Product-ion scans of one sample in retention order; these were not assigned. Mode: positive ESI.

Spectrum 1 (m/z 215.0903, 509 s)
| m/z | rel. int. |
|---|---|
| 114.015 | 5 |
| 215.091 | 100 |

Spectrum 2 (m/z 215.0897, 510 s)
| m/z | rel. int. |
|---|---|
| 155.101 | 9 |
| 180.102 | 5 |
| 215.088 | 100 |

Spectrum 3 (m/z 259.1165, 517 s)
| m/z | rel. int. |
|---|---|
| 85.100 | 2 |
| 158.104 | 3 |
| 167.108 | 2 |
| 178.128 | 2 |
| 183.113 | 2 |
| 196.003 | 2 |
| 223.146 | 2 |
| 232.112 | 2 |
| 240.197 | 3 |
| 259.115 | 100 |

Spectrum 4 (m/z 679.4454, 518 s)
| m/z | rel. int. |
|---|---|
| 87.046 | 18 |
| 125.135 | 21 |
| 147.122 | 21 |
| 149.136 | 17 |
| 161.135 | 32 |
| 254.963 | 18 |
| 256.978 | 24 |
| 264.267 | 20 |
| 270.998 | 23 |
| 274.986 | 23 |
| 289.006 | 27 |
| 315.305 | 37 |
| 329.323 | 63 |
| 416.257 | 18 |
| 663.412 | 100 |
| 664.418 | 26 |
| 665.424 | 43 |
| 677.423 | 45 |

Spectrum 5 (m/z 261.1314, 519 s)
| m/z | rel. int. |
|---|---|
| 97.066 | 3 |
| 104.906 | 3 |
| 113.037 | 2 |
| 131.046 | 3 |
| 131.984 | 3 |
| 177.002 | 1 |
| 183.029 | 3 |
| 195.037 | 2 |
| 203.115 | 2 |
| 243.123 | 2 |
| 259.122 | 4 |
| 261.130 | 100 |

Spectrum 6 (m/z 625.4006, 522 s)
| m/z | rel. int. |
|---|---|
| 105.073 | 8 |
| 149.044 | 23 |
| 167.057 | 100 |
| 283.029 | 25 |
| 283.274 | 8 |
| 284.030 | 10 |
| 285.047 | 28 |
| 286.048 | 9 |
| 299.062 | 71 |
| 300.064 | 17 |
| 301.063 | 8 |
| 329.323 | 24 |
| 330.330 | 10 |
| 537.328 | 11 |
| 607.393 | 9 |
| 622.422 | 12 |
| 623.325 | 12 |
| 623.377 | 9 |

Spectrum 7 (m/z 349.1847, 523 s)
| m/z | rel. int. |
|---|---|
| 81.073 | 10 |
| 95.084 | 12 |
| 199.058 | 9 |
| 199.169 | 7 |
| 211.090 | 9 |
| 227.203 | 9 |
| 250.892 | 8 |
| 263.125 | 6 |
| 283.060 | 8 |
| 303.167 | 9 |
| 331.138 | 9 |
| 333.143 | 13 |
| 340.751 | 21 |
| 347.104 | 5 |
| 347.165 | 68 |
| 347.222 | 10 |
| 349.185 | 100 |

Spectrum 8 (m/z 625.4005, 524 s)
| m/z | rel. int. |
|---|---|
| 147.119 | 10 |
| 149.048 | 29 |
| 151.149 | 10 |
| 167.055 | 100 |
| 248.995 | 12 |
| 267.004 | 22 |
| 283.033 | 23 |
| 285.043 | 34 |
| 299.063 | 72 |
| 300.059 | 18 |
| 301.054 | 13 |
| 311.293 | 13 |
| 329.327 | 47 |
| 537.323 | 18 |
| 607.384 | 17 |
| 622.633 | 16 |
| 623.370 | 12 |
| 623.643 | 12 |

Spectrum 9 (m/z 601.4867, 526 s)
| m/z | rel. int. |
|---|---|
| 164.984 | 3 |
| 180.985 | 3 |
| 182.996 | 3 |
| 194.995 | 3 |
| 197.013 | 25 |
| 198.013 | 5 |
| 198.991 | 10 |
| 213.007 | 20 |
| 214.006 | 4 |
| 214.986 | 13 |
| 217.003 | 7 |
| 229.002 | 22 |
| 230.004 | 5 |
| 231.017 | 5 |
| 232.997 | 8 |
| 247.012 | 19 |
| 281.108 | 11 |
| 601.487 | 100 |

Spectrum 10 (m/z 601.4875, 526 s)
| m/z | rel. int. |
|---|---|
| 180.980 | 4 |
| 194.997 | 4 |
| 196.979 | 7 |
| 197.012 | 19 |
| 198.012 | 7 |
| 198.992 | 12 |
| 210.991 | 6 |
| 213.007 | 28 |
| 214.990 | 12 |
| 217.002 | 5 |
| 229.003 | 22 |
| 231.004 | 3 |
| 232.997 | 11 |
| 247.014 | 16 |
| 249.014 | 4 |
| 267.096 | 4 |
| 349.207 | 4 |
| 601.488 | 100 |

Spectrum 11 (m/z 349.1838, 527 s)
| m/z | rel. int. |
|---|---|
| 81.073 | 8 |
| 113.058 | 11 |
| 143.992 | 11 |
| 152.064 | 13 |
| 157.104 | 12 |
| 163.148 | 9 |
| 177.132 | 6 |
| 180.142 | 10 |
| 183.072 | 13 |
| 213.156 | 7 |
| 281.100 | 9 |
| 305.240 | 9 |
| 330.201 | 8 |
| 347.138 | 5 |
| 347.169 | 26 |
| 347.309 | 11 |
| 349.183 | 100 |

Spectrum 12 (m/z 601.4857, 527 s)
| m/z | rel. int. |
|---|---|
| 179.001 | 4 |
| 180.982 | 6 |
| 194.996 | 7 |
| 197.012 | 25 |
| 198.015 | 4 |
| 198.993 | 13 |
| 210.993 | 3 |
| 213.007 | 27 |
| 214.986 | 13 |
| 229.003 | 22 |
| 231.020 | 6 |
| 232.996 | 10 |
| 247.013 | 14 |
| 267.087 | 4 |
| 281.106 | 4 |
| 297.103 | 3 |
| 599.380 | 4 |
| 601.486 | 100 |

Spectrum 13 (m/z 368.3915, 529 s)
| m/z | rel. int. |
|---|---|
| 81.074 | 16 |
| 83.047 | 5 |
| 88.074 | 9 |
| 101.057 | 6 |
| 102.091 | 13 |
| 109.102 | 7 |
| 114.090 | 6 |
| 129.058 | 6 |
| 130.131 | 9 |
| 131.089 | 6 |
| 147.065 | 7 |
| 157.121 | 6 |
| 159.119 | 6 |
| 247.245 | 8 |
| 254.249 | 5 |
| 268.261 | 6 |
| 294.239 | 6 |
| 368.390 | 100 |

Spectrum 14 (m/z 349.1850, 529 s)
| m/z | rel. int. |
|---|---|
| 88.045 | 13 |
| 97.063 | 7 |
| 116.984 | 10 |
| 121.026 | 4 |
| 133.105 | 11 |
| 199.174 | 17 |
| 200.173 | 8 |
| 247.018 | 8 |
| 319.107 | 12 |
| 333.164 | 7 |
| 347.167 | 25 |
| 349.185 | 100 |

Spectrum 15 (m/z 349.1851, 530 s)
| m/z | rel. int. |
|---|---|
| 89.062 | 17 |
| 95.084 | 13 |
| 108.073 | 12 |
| 113.058 | 32 |
| 163.987 | 11 |
| 175.032 | 10 |
| 199.165 | 16 |
| 199.226 | 5 |
| 283.877 | 10 |
| 291.202 | 9 |
| 308.104 | 12 |
| 323.753 | 16 |
| 325.077 | 12 |
| 347.170 | 97 |
| 349.185 | 100 |

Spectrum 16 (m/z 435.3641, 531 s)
| m/z | rel. int. |
|---|---|
| 98.984 | 100 |
| 116.996 | 16 |
| 123.079 | 4 |
| 123.110 | 6 |
| 284.085 | 7 |
| 284.172 | 4 |
| 284.265 | 4 |
| 295.948 | 4 |
| 327.298 | 4 |
| 432.377 | 5 |

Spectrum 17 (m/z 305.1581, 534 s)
| m/z | rel. int. |
|---|---|
| 141.066 | 4 |
| 151.101 | 4 |
| 165.038 | 3 |
| 202.930 | 5 |
| 204.065 | 4 |
| 223.159 | 4 |
| 225.172 | 4 |
| 247.171 | 3 |
| 303.099 | 3 |
| 303.146 | 46 |
| 303.299 | 4 |
| 305.156 | 100 |

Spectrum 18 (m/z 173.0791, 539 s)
| m/z | rel. int. |
|---|---|
| 128.989 | 13 |
| 148.978 | 11 |
| 150.979 | 15 |
| 173.082 | 100 |

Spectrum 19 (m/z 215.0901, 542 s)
| m/z | rel. int. |
|---|---|
| 85.101 | 3 |
| 95.085 | 6 |
| 151.149 | 4 |
| 161.132 | 3 |
| 168.150 | 4 |
| 172.085 | 2 |
| 198.184 | 2 |
| 215.090 | 100 |

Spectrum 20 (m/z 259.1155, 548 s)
| m/z | rel. int. |
|---|---|
| 83.083 | 6 |
| 198.101 | 4 |
| 217.102 | 4 |
| 243.161 | 5 |
| 259.116 | 100 |

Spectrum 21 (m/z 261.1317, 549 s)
| m/z | rel. int. |
|---|---|
| 237.835 | 6 |
| 259.119 | 4 |
| 261.132 | 100 |

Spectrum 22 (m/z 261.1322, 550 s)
| m/z | rel. int. |
|---|---|
| 113.060 | 4 |
| 135.117 | 5 |
| 175.142 | 3 |
| 259.118 | 4 |
| 261.133 | 100 |

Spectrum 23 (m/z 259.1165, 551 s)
| m/z | rel. int. |
|---|---|
| 76.036 | 4 |
| 90.977 | 5 |
| 99.079 | 5 |
| 123.119 | 6 |
| 201.130 | 6 |
| 212.128 | 3 |
| 213.102 | 5 |
| 230.253 | 8 |
| 257.104 | 5 |
| 259.117 | 100 |

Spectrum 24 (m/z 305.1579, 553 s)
| m/z | rel. int. |
|---|---|
| 85.062 | 7 |
| 190.170 | 8 |
| 209.866 | 11 |
| 303.147 | 65 |
| 305.162 | 100 |

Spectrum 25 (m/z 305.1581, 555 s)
| m/z | rel. int. |
|---|---|
| 213.236 | 8 |
| 276.065 | 8 |
| 289.120 | 5 |
| 302.208 | 9 |
| 303.141 | 20 |
| 303.198 | 10 |
| 305.159 | 100 |

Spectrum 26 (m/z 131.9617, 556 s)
| m/z | rel. int. |
|---|---|
| 121.969 | 100 |
| 131.962 | 16 |

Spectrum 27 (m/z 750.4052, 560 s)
| m/z | rel. int. |
|---|---|
| 147.116 | 5 |
| 175.116 | 8 |
| 271.075 | 7 |
| 331.150 | 6 |
| 351.070 | 4 |
| 471.145 | 4 |
| 489.189 | 5 |
| 653.318 | 5 |
| 693.350 | 19 |
| 694.351 | 6 |
| 695.343 | 7 |
| 695.392 | 5 |
| 709.383 | 100 |
| 710.385 | 55 |
| 711.382 | 44 |
| 712.382 | 23 |
| 747.491 | 7 |
| 750.409 | 6 |

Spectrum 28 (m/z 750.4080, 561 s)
| m/z | rel. int. |
|---|---|
| 255.045 | 4 |
| 693.344 | 12 |
| 694.349 | 6 |
| 695.342 | 7 |
| 709.381 | 100 |
| 710.383 | 46 |
| 711.381 | 36 |
| 712.380 | 17 |

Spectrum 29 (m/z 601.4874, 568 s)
| m/z | rel. int. |
|---|---|
| 171.015 | 3 |
| 180.979 | 5 |
| 194.998 | 10 |
| 196.000 | 4 |
| 196.975 | 4 |
| 197.013 | 23 |
| 198.994 | 11 |
| 213.008 | 26 |
| 214.991 | 9 |
| 215.985 | 3 |
| 217.000 | 4 |
| 229.002 | 21 |
| 231.016 | 5 |
| 232.997 | 13 |
| 247.010 | 12 |
| 267.091 | 5 |
| 281.106 | 5 |
| 601.485 | 100 |

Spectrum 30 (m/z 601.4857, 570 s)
| m/z | rel. int. |
|---|---|
| 180.982 | 5 |
| 182.996 | 5 |
| 194.997 | 6 |
| 196.977 | 5 |
| 197.011 | 15 |
| 198.991 | 16 |
| 210.993 | 5 |
| 213.009 | 14 |
| 214.006 | 8 |
| 214.988 | 13 |
| 217.007 | 6 |
| 229.002 | 14 |
| 231.023 | 8 |
| 232.997 | 11 |
| 247.012 | 11 |
| 267.085 | 4 |
| 282.104 | 4 |
| 601.487 | 100 |

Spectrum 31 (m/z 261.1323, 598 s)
| m/z | rel. int. |
|---|---|
| 123.057 | 9 |
| 157.100 | 6 |
| 253.908 | 9 |
| 259.110 | 8 |
| 261.131 | 100 |

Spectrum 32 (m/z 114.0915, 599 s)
| m/z | rel. int. |
|---|---|
| 102.009 | 13 |
| 114.091 | 100 |

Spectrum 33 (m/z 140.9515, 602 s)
| m/z | rel. int. |
|---|---|
| 96.080 | 18 |
| 117.934 | 12 |
| 121.965 | 29 |
| 126.972 | 15 |
| 131.973 | 14 |
| 140.952 | 100 |

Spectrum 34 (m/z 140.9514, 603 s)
| m/z | rel. int. |
|---|---|
| 126.972 | 27 |
| 140.951 | 100 |

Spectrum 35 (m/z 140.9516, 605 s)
| m/z | rel. int. |
|---|---|
| 99.052 | 6 |
| 108.961 | 14 |
| 113.962 | 7 |
| 116.969 | 9 |
| 126.973 | 43 |
| 128.929 | 9 |
| 131.975 | 25 |
| 140.953 | 100 |

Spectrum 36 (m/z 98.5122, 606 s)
| m/z | rel. int. |
|---|---|
| 87.004 | 84 |
| 88.005 | 18 |
| 95.010 | 9 |
| 96.009 | 100 |

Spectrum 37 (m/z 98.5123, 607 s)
| m/z | rel. int. |
|---|---|
| 77.998 | 10 |
| 87.005 | 59 |
| 88.952 | 7 |
| 90.945 | 6 |
| 92.949 | 8 |
| 95.012 | 21 |
| 96.009 | 100 |

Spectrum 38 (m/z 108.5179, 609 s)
| m/z | rel. int. |
|---|---|
| 86.003 | 13 |
| 87.004 | 69 |
| 90.948 | 6 |
| 94.012 | 11 |
| 94.110 | 7 |
| 95.012 | 51 |
| 96.010 | 100 |
| 97.009 | 16 |
| 98.015 | 7 |
| 98.940 | 6 |
| 99.950 | 6 |
| 104.018 | 12 |
| 105.014 | 22 |

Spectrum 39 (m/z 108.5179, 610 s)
| m/z | rel. int. |
|---|---|
| 86.008 | 27 |
| 87.004 | 81 |
| 87.050 | 4 |
| 88.007 | 5 |
| 90.951 | 7 |
| 95.012 | 55 |
| 96.009 | 100 |
| 97.011 | 20 |
| 97.951 | 5 |
| 98.015 | 9 |
| 99.949 | 8 |
| 100.134 | 4 |
| 104.015 | 8 |
| 105.015 | 6 |
| 106.015 | 44 |
| 107.015 | 5 |

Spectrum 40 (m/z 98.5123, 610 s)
| m/z | rel. int. |
|---|---|
| 86.006 | 9 |
| 87.003 | 77 |
| 88.003 | 13 |
| 90.949 | 16 |
| 95.009 | 6 |
| 96.009 | 100 |
| 97.011 | 83 |

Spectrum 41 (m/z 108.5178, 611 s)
| m/z | rel. int. |
|---|---|
| 86.007 | 26 |
| 86.050 | 4 |
| 87.004 | 57 |
| 88.006 | 6 |
| 88.950 | 4 |
| 92.947 | 5 |
| 95.012 | 73 |
| 96.009 | 100 |
| 97.010 | 20 |
| 97.134 | 4 |
| 98.011 | 22 |
| 99.949 | 9 |
| 100.010 | 6 |
| 104.014 | 14 |
| 105.017 | 13 |
| 105.137 | 7 |
| 106.015 | 34 |
| 106.966 | 6 |

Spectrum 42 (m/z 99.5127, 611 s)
| m/z | rel. int. |
|---|---|
| 87.004 | 58 |
| 88.005 | 22 |
| 90.947 | 7 |
| 92.948 | 4 |
| 96.010 | 77 |
| 97.010 | 100 |
| 98.008 | 9 |

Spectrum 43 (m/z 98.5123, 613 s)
| m/z | rel. int. |
|---|---|
| 86.007 | 7 |
| 87.004 | 70 |
| 90.948 | 5 |
| 95.012 | 9 |
| 96.010 | 100 |
| 97.010 | 16 |

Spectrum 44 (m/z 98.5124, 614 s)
| m/z | rel. int. |
|---|---|
| 86.007 | 7 |
| 87.004 | 65 |
| 90.948 | 5 |
| 95.013 | 10 |
| 96.010 | 100 |
| 97.010 | 6 |

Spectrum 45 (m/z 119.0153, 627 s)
| m/z | rel. int. |
|---|---|
| 76.932 | 15 |
| 85.944 | 21 |
| 90.948 | 100 |
| 91.946 | 14 |
| 94.943 | 13 |
| 102.957 | 11 |
| 103.952 | 26 |
| 104.955 | 23 |
| 105.956 | 12 |
| 106.013 | 23 |
| 107.954 | 43 |
| 108.958 | 31 |

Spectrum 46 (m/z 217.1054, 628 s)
| m/z | rel. int. |
|---|---|
| 113.964 | 9 |
| 127.030 | 4 |
| 131.972 | 5 |
| 132.954 | 6 |
| 148.981 | 4 |
| 149.967 | 4 |
| 153.979 | 5 |
| 155.975 | 10 |
| 171.968 | 9 |
| 175.973 | 5 |
| 176.976 | 5 |
| 181.990 | 7 |
| 193.990 | 23 |
| 200.926 | 5 |
| 203.877 | 6 |
| 203.951 | 5 |
| 205.992 | 6 |
| 217.104 | 100 |

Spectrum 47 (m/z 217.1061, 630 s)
| m/z | rel. int. |
|---|---|
| 92.904 | 6 |
| 113.966 | 12 |
| 128.952 | 11 |
| 133.929 | 8 |
| 134.988 | 6 |
| 135.946 | 11 |
| 138.967 | 6 |
| 148.002 | 7 |
| 148.958 | 6 |
| 149.964 | 11 |
| 150.904 | 6 |
| 155.970 | 10 |
| 160.053 | 7 |
| 174.958 | 7 |
| 178.991 | 11 |
| 191.956 | 7 |
| 203.878 | 6 |
| 217.107 | 100 |

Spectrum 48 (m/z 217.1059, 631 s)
| m/z | rel. int. |
|---|---|
| 87.045 | 4 |
| 89.059 | 4 |
| 131.975 | 15 |
| 132.998 | 5 |
| 141.961 | 11 |
| 146.969 | 4 |
| 149.960 | 8 |
| 149.984 | 6 |
| 153.981 | 5 |
| 155.976 | 12 |
| 171.920 | 5 |
| 175.974 | 9 |
| 193.988 | 7 |
| 198.902 | 5 |
| 199.011 | 5 |
| 204.989 | 5 |
| 205.938 | 4 |
| 217.104 | 100 |

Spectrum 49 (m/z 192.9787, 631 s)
| m/z | rel. int. |
|---|---|
| 107.960 | 56 |
| 108.964 | 17 |
| 120.961 | 17 |
| 123.968 | 52 |
| 125.968 | 39 |
| 131.976 | 17 |
| 138.969 | 17 |
| 141.960 | 16 |
| 143.974 | 51 |
| 150.937 | 22 |
| 151.952 | 36 |
| 153.983 | 17 |
| 155.973 | 100 |
| 160.988 | 16 |
| 169.958 | 83 |
| 170.965 | 33 |
| 178.998 | 17 |
| 179.997 | 29 |

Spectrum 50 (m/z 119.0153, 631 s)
| m/z | rel. int. |
|---|---|
| 74.953 | 61 |
| 76.930 | 20 |
| 85.942 | 76 |
| 86.944 | 59 |
| 94.943 | 57 |
| 95.020 | 100 |
| 97.015 | 85 |
| 99.949 | 59 |
| 100.943 | 35 |
| 103.955 | 57 |
| 115.964 | 48 |

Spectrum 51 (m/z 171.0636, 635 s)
| m/z | rel. int. |
|---|---|
| 87.942 | 17 |
| 102.947 | 24 |
| 104.964 | 14 |
| 106.936 | 12 |
| 113.965 | 29 |
| 114.951 | 12 |
| 125.963 | 47 |
| 128.949 | 11 |
| 130.966 | 15 |
| 131.977 | 14 |
| 143.976 | 38 |
| 146.963 | 39 |
| 146.985 | 16 |
| 147.966 | 11 |
| 148.978 | 76 |
| 155.977 | 34 |
| 158.960 | 25 |
| 171.063 | 100 |

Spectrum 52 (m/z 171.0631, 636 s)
| m/z | rel. int. |
|---|---|
| 88.911 | 7 |
| 96.939 | 8 |
| 103.948 | 7 |
| 107.960 | 8 |
| 112.955 | 8 |
| 125.962 | 46 |
| 128.956 | 10 |
| 130.965 | 17 |
| 131.949 | 9 |
| 131.974 | 7 |
| 132.962 | 7 |
| 143.975 | 40 |
| 144.975 | 8 |
| 146.982 | 9 |
| 148.978 | 100 |
| 155.975 | 23 |
| 158.966 | 10 |
| 171.063 | 59 |

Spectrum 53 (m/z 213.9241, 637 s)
| m/z | rel. int. |
|---|---|
| 84.957 | 41 |
| 120.980 | 14 |
| 125.989 | 18 |
| 128.986 | 18 |
| 132.926 | 16 |
| 158.960 | 20 |
| 162.965 | 17 |
| 169.924 | 13 |
| 183.909 | 14 |
| 185.925 | 19 |
| 189.953 | 15 |
| 190.985 | 19 |
| 191.881 | 16 |
| 195.031 | 17 |
| 195.915 | 20 |
| 203.939 | 18 |
| 210.933 | 16 |
| 213.920 | 100 |

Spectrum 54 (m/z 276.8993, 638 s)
| m/z | rel. int. |
|---|---|
| 169.933 | 61 |
| 177.859 | 16 |
| 178.920 | 29 |
| 186.938 | 66 |
| 189.887 | 20 |
| 201.925 | 27 |
| 203.938 | 27 |
| 213.925 | 84 |
| 215.897 | 29 |
| 226.888 | 21 |
| 226.955 | 16 |
| 231.935 | 100 |
| 252.876 | 37 |
| 253.878 | 37 |
| 254.889 | 22 |
| 254.949 | 45 |
| 264.921 | 20 |
| 271.900 | 18 |

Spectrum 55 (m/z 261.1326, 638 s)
| m/z | rel. int. |
|---|---|
| 119.958 | 10 |
| 126.964 | 9 |
| 155.970 | 8 |
| 168.925 | 9 |
| 186.888 | 7 |
| 189.877 | 19 |
| 192.921 | 14 |
| 198.897 | 10 |
| 221.881 | 8 |
| 223.933 | 10 |
| 226.895 | 17 |
| 231.894 | 8 |
| 234.992 | 8 |
| 255.923 | 30 |
| 257.895 | 10 |
| 257.926 | 9 |
| 259.116 | 23 |
| 261.129 | 100 |

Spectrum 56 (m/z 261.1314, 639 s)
| m/z | rel. int. |
|---|---|
| 107.084 | 8 |
| 132.960 | 10 |
| 159.965 | 16 |
| 167.108 | 8 |
| 190.873 | 13 |
| 198.901 | 8 |
| 203.880 | 10 |
| 222.919 | 10 |
| 223.050 | 15 |
| 225.910 | 9 |
| 226.892 | 6 |
| 232.943 | 8 |
| 236.881 | 10 |
| 243.846 | 7 |
| 248.875 | 9 |
| 253.891 | 8 |
| 254.884 | 10 |
| 261.133 | 100 |

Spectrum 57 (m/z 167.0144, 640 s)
| m/z | rel. int. |
|---|---|
| 84.960 | 100 |
| 85.963 | 6 |
| 87.044 | 9 |
| 99.947 | 5 |
| 102.969 | 23 |
| 105.966 | 13 |
| 120.980 | 12 |
| 143.965 | 6 |
| 143.995 | 6 |
| 144.971 | 11 |
| 149.134 | 7 |
| 159.974 | 8 |
| 162.021 | 9 |

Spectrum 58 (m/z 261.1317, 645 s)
| m/z | rel. int. |
|---|---|
| 131.989 | 9 |
| 142.872 | 8 |
| 161.060 | 8 |
| 168.925 | 9 |
| 179.189 | 9 |
| 199.175 | 14 |
| 199.862 | 7 |
| 209.888 | 7 |
| 210.889 | 13 |
| 214.014 | 7 |
| 218.935 | 8 |
| 221.895 | 7 |
| 231.892 | 8 |
| 236.804 | 6 |
| 236.872 | 8 |
| 255.919 | 7 |
| 257.993 | 8 |
| 261.129 | 100 |

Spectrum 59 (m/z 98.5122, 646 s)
| m/z | rel. int. |
|---|---|
| 86.089 | 9 |
| 87.005 | 86 |
| 87.862 | 14 |
| 95.015 | 11 |
| 96.010 | 100 |
| 96.125 | 8 |

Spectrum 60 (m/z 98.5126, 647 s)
| m/z | rel. int. |
|---|---|
| 86.008 | 5 |
| 87.005 | 36 |
| 95.013 | 11 |
| 96.010 | 100 |
| 97.009 | 7 |

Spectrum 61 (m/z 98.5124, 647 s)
| m/z | rel. int. |
|---|---|
| 86.005 | 18 |
| 87.005 | 100 |
| 95.013 | 21 |
| 95.031 | 10 |
| 96.010 | 96 |
| 96.100 | 12 |
| 96.117 | 13 |
| 97.010 | 10 |

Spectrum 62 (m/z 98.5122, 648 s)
| m/z | rel. int. |
|---|---|
| 87.000 | 50 |
| 90.943 | 19 |
| 95.012 | 29 |
| 96.008 | 100 |

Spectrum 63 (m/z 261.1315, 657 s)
| m/z | rel. int. |
|---|---|
| 102.970 | 7 |
| 128.940 | 5 |
| 137.966 | 5 |
| 141.963 | 6 |
| 148.976 | 5 |
| 169.048 | 7 |
| 186.937 | 7 |
| 190.875 | 5 |
| 195.959 | 8 |
| 202.004 | 7 |
| 202.025 | 6 |
| 204.944 | 5 |
| 206.928 | 7 |
| 224.898 | 13 |
| 233.939 | 12 |
| 238.906 | 2 |
| 257.919 | 7 |
| 261.131 | 100 |

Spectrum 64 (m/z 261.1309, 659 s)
| m/z | rel. int. |
|---|---|
| 162.967 | 5 |
| 166.982 | 5 |
| 182.918 | 4 |
| 184.954 | 10 |
| 196.001 | 5 |
| 196.921 | 7 |
| 213.948 | 11 |
| 215.935 | 5 |
| 219.937 | 6 |
| 231.895 | 7 |
| 237.008 | 4 |
| 237.942 | 6 |
| 255.890 | 7 |
| 259.115 | 6 |
| 261.134 | 100 |

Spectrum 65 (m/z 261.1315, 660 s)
| m/z | rel. int. |
|---|---|
| 97.969 | 6 |
| 133.103 | 8 |
| 145.910 | 10 |
| 158.977 | 13 |
| 164.913 | 9 |
| 173.004 | 15 |
| 186.950 | 8 |
| 189.969 | 9 |
| 204.953 | 8 |
| 213.028 | 13 |
| 219.933 | 6 |
| 232.991 | 6 |
| 236.834 | 9 |
| 237.947 | 7 |
| 238.953 | 8 |
| 255.985 | 11 |
| 259.120 | 7 |
| 261.129 | 100 |

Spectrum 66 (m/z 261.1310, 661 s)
| m/z | rel. int. |
|---|---|
| 154.940 | 14 |
| 155.977 | 7 |
| 168.011 | 10 |
| 169.896 | 9 |
| 176.975 | 11 |
| 178.929 | 9 |
| 178.999 | 12 |
| 182.045 | 8 |
| 212.932 | 16 |
| 213.832 | 10 |
| 214.927 | 10 |
| 226.894 | 11 |
| 232.018 | 10 |
| 234.952 | 9 |
| 249.962 | 10 |
| 255.911 | 10 |
| 256.952 | 15 |
| 261.131 | 100 |

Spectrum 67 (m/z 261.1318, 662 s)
| m/z | rel. int. |
|---|---|
| 113.965 | 8 |
| 155.977 | 10 |
| 168.919 | 9 |
| 169.932 | 9 |
| 175.076 | 8 |
| 178.952 | 5 |
| 181.982 | 9 |
| 192.871 | 9 |
| 208.886 | 9 |
| 210.901 | 10 |
| 214.932 | 11 |
| 217.877 | 11 |
| 219.124 | 11 |
| 221.977 | 11 |
| 222.914 | 11 |
| 237.948 | 9 |
| 254.884 | 5 |
| 261.133 | 100 |

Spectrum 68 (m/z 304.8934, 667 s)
| m/z | rel. int. |
|---|---|
| 180.889 | 43 |
| 195.874 | 43 |
| 198.896 | 22 |
| 208.883 | 30 |
| 213.886 | 59 |
| 215.902 | 45 |
| 226.895 | 100 |
| 231.899 | 26 |
| 253.884 | 84 |
| 259.903 | 19 |
| 262.904 | 21 |
| 271.898 | 19 |
| 276.902 | 30 |
| 281.876 | 36 |
| 282.880 | 30 |
| 287.996 | 22 |
| 298.872 | 19 |
| 303.140 | 41 |

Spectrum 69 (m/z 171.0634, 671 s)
| m/z | rel. int. |
|---|---|
| 84.939 | 6 |
| 107.961 | 9 |
| 108.956 | 7 |
| 125.966 | 14 |
| 129.085 | 5 |
| 130.031 | 10 |
| 134.939 | 10 |
| 137.055 | 4 |
| 147.970 | 12 |
| 148.019 | 9 |
| 148.977 | 46 |
| 149.982 | 9 |
| 150.015 | 17 |
| 152.021 | 7 |
| 155.971 | 11 |
| 158.963 | 8 |
| 162.020 | 10 |
| 171.062 | 100 |

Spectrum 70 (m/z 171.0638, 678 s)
| m/z | rel. int. |
|---|---|
| 89.939 | 8 |
| 128.952 | 7 |
| 129.941 | 16 |
| 131.936 | 11 |
| 146.982 | 10 |
| 149.935 | 5 |
| 151.936 | 7 |
| 153.068 | 8 |
| 164.952 | 9 |
| 165.961 | 12 |
| 166.001 | 14 |
| 166.996 | 3 |
| 171.064 | 100 |

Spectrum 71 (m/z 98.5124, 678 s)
| m/z | rel. int. |
|---|---|
| 87.004 | 68 |
| 95.012 | 4 |
| 96.009 | 100 |

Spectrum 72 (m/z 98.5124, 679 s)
| m/z | rel. int. |
|---|---|
| 86.008 | 7 |
| 87.005 | 78 |
| 90.948 | 5 |
| 95.011 | 11 |
| 96.010 | 100 |
| 97.009 | 7 |

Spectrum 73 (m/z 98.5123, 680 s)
| m/z | rel. int. |
|---|---|
| 78.000 | 9 |
| 79.001 | 5 |
| 87.005 | 42 |
| 95.011 | 6 |
| 96.010 | 100 |

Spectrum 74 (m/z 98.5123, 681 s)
| m/z | rel. int. |
|---|---|
| 86.005 | 15 |
| 87.005 | 60 |
| 90.948 | 5 |
| 95.012 | 12 |
| 96.010 | 100 |

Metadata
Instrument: maXis
Run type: blank
Method: RP C18 LC-MS/MS positive, maXis qTOF
Project: AMG 500 antibiotics 09222016
Accession: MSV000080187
